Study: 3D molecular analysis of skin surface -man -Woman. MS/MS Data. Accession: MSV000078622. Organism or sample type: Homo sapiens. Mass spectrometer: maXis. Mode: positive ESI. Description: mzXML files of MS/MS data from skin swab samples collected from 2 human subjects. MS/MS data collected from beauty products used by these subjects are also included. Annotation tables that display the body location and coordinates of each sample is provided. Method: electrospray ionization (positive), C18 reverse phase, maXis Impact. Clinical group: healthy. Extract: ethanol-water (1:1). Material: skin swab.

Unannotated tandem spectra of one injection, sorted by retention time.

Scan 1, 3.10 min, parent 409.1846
184.0860 39
203.0940 29
225.0079 28
258.0773 43
271.2286 34
279.1458 42
283.1572 38
313.0727 34
322.1173 40
350.1430 41
369.1306 37
407.1187 42
407.1709 34
409.1795 100

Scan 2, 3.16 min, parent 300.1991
143.1261 48
191.1033 56
193.1357 57
221.1198 59
239.2360 54
249.1394 51
257.2483 81
258.0805 53
258.2628 55
270.0564 65
280.1444 68
285.1165 46
298.1737 52
300.1998 100

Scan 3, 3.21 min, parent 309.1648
121.0640 43
125.1004 37
181.0393 34
196.1013 39
197.0696 40
204.1109 42
222.0977 36
233.0956 34
253.2562 33
271.1698 39
274.1902 36
293.1322 35
307.1234 100
307.1559 40

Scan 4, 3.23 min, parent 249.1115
95.0937 78
127.1030 70
128.0617 75
139.1047 64
149.0244 83
157.0804 56
162.9438 70
167.1011 100
168.1086 94
185.1139 80
195.1021 59
247.0863 62
247.1144 53
247.1395 81

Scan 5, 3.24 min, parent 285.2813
111.0804 17
131.0031 15
184.1619 19
196.1432 23
224.1254 14
237.8480 17
247.0894 17
247.2427 15
265.1891 14
268.2771 14
269.1417 16
269.1678 19
283.1526 100
285.2834 38

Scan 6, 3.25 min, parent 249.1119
129.0716 32
135.0534 30
139.0740 23
157.0861 31
158.0271 27
163.0681 27
187.0658 24
189.0884 29
204.0739 28
213.1168 29
227.1147 36
229.0746 31
231.1231 30
249.1113 100

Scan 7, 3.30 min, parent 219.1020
99.8544 17
127.0803 13
131.1100 20
133.1025 24
141.0620 22
145.0637 24
153.0650 19
174.0566 39
185.1163 18
189.0923 22
193.0942 16
203.1224 25
217.0951 17
219.0999 100

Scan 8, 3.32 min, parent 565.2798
109.0652 48
137.0628 49
191.9841 48
198.8197 52
238.1671 53
249.1113 49
253.1389 64
267.1599 100
453.6912 59
510.1352 46
518.1638 64
524.5716 54
537.0718 54
563.1308 92

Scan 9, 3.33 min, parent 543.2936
103.0540 64
145.0686 63
241.0632 60
301.1136 66
308.1550 70
312.2001 58
327.1559 100
338.0962 60
364.1085 63
412.6636 71
415.2512 60
481.1896 62
489.4771 59
541.1940 86

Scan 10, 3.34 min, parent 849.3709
272.0882 48
363.1327 45
368.1564 53
498.1854 46
506.1255 100
519.1474 45
551.2415 60
561.1456 55
567.1872 45
605.2200 71
753.1975 47
755.8655 62
804.6504 54
808.0163 47

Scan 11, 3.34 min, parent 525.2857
103.0520 24
122.0383 25
137.0616 49
141.8694 25
163.0745 27
181.0458 27
219.1039 38
256.2901 26
267.1553 33
295.0317 25
364.1234 24
437.2709 30
455.7328 30
525.2859 100

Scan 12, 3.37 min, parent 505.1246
167.1036 30
181.0554 36
193.0585 27
197.1116 32
209.1459 28
233.1139 36
244.1136 30
263.1181 30
265.1336 38
279.1129 44
321.1253 53
345.1779 40
488.2755 27
505.1320 100

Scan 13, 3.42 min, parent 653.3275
150.0637 82
181.0528 87
187.0252 84
248.0821 82
297.1895 82
309.1413 80
313.8448 87
323.1482 100
351.1867 85
383.1956 80
395.0775 87
404.8454 80
536.3298 91
651.3625 91

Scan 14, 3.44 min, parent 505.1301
124.1184 11
126.0997 11
135.1218 13
150.0588 13
191.1447 13
209.1519 30
211.1682 13
213.1809 11
265.1355 12
267.1580 21
307.1429 11
320.1204 11
387.3186 13
505.1299 100

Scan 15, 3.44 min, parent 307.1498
107.0008 18
114.0599 20
121.0619 18
143.0335 18
235.1361 21
236.0771 26
249.1209 21
287.0998 17
290.1396 17
291.1575 22
291.2085 26
305.1306 18
305.1578 15
307.1506 100

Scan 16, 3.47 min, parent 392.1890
167.0726 34
168.0775 37
221.1110 42
223.1311 37
247.0955 42
249.1082 36
252.0808 50
260.1483 100
261.1658 37
283.1139 37
365.0316 45
368.1603 35
390.1566 50
392.1844 94

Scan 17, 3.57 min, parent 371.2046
133.0679 36
133.1017 100
137.0936 53
137.1327 35
141.9239 38
166.0605 37
174.1355 35
191.1371 47
209.1525 58
231.0822 39
326.3212 39
333.2318 37
362.7269 46
369.2246 65

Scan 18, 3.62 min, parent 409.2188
82.0973 34
205.0731 35
208.1141 32
223.0939 32
257.1670 31
287.1806 38
289.1402 35
293.7032 32
310.1358 31
324.0995 36
369.2112 31
389.1746 48
407.0507 38
407.2003 100

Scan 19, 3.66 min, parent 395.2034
80.9148 26
131.0848 26
162.8062 25
241.0770 30
250.1044 33
253.1384 26
293.1809 26
328.0559 25
362.7490 31
364.0998 27
379.1897 26
393.1797 31
393.2330 29
395.2041 100

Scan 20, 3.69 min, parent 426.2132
169.2018 70
227.0487 67
228.0545 55
254.0803 55
267.1469 52
273.0839 65
283.1540 55
293.2122 76
333.1228 62
349.2015 52
396.6890 62
408.9965 68
415.1911 100
424.2916 99

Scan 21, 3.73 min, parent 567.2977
118.0437 38
223.1315 31
284.1502 33
307.1632 63
319.1530 30
323.1741 31
365.1432 40
365.1863 40
393.2051 31
396.2341 41
538.3005 30
556.8174 49
565.2852 42
567.2971 100

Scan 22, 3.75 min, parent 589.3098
133.0912 35
265.1437 55
296.1405 34
337.1018 34
365.1361 34
417.1356 36
429.9148 34
501.7817 39
526.6756 43
529.1771 36
574.3582 34
586.2872 41
586.8292 71
589.3073 100

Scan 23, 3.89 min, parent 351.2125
109.0612 8
123.1203 9
168.1602 8
189.1214 7
190.9955 9
203.1312 8
223.0242 8
244.0329 8
271.1306 7
271.2027 8
333.2029 12
337.1582 7
349.1953 27
351.2137 100

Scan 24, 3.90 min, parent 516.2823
119.0882 50
149.1362 41
215.0740 42
217.2423 48
298.2919 42
305.1370 57
333.1667 45
337.2032 71
362.1703 54
412.1182 42
477.1773 56
478.1996 46
513.1880 47
516.2816 100

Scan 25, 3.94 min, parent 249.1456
92.8767 30
120.1374 28
135.0458 31
142.9979 30
165.9659 22
174.0701 24
191.1084 18
205.1161 26
233.0837 34
240.1034 32
246.9675 21
247.0489 25
247.1302 24
249.1466 100

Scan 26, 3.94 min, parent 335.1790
107.0832 24
144.1354 27
150.0638 23
189.8887 26
213.0387 23
261.0310 28
279.1198 22
289.1473 24
291.0796 25
317.2214 23
319.0461 27
333.1256 34
333.1631 22
335.1840 100

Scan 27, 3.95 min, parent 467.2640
148.0857 26
163.0710 28
199.1176 24
209.0831 26
233.0837 24
283.0807 29
285.1372 28
351.1351 27
429.3293 24
438.2625 38
462.2487 26
465.2365 97
465.2819 24
467.2584 100

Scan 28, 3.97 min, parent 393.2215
133.1030 54
178.1192 46
199.0027 39
209.0517 38
248.1422 68
248.8199 44
329.1254 52
343.9669 39
371.1346 43
371.2688 46
375.2255 38
378.1226 57
391.2122 59
393.2202 100

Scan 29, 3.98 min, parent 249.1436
107.0483 17
131.9711 17
147.8704 15
163.1042 17
233.1114 17
243.7350 2
247.1289 15
247.2056 16
249.1448 100

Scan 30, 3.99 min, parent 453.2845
133.0961 29
167.1039 25
178.0687 23
182.0749 33
183.0915 25
232.1188 26
245.0324 24
305.1619 24
309.1664 28
354.1817 25
391.0259 23
451.2191 37
451.2642 64
453.2806 100
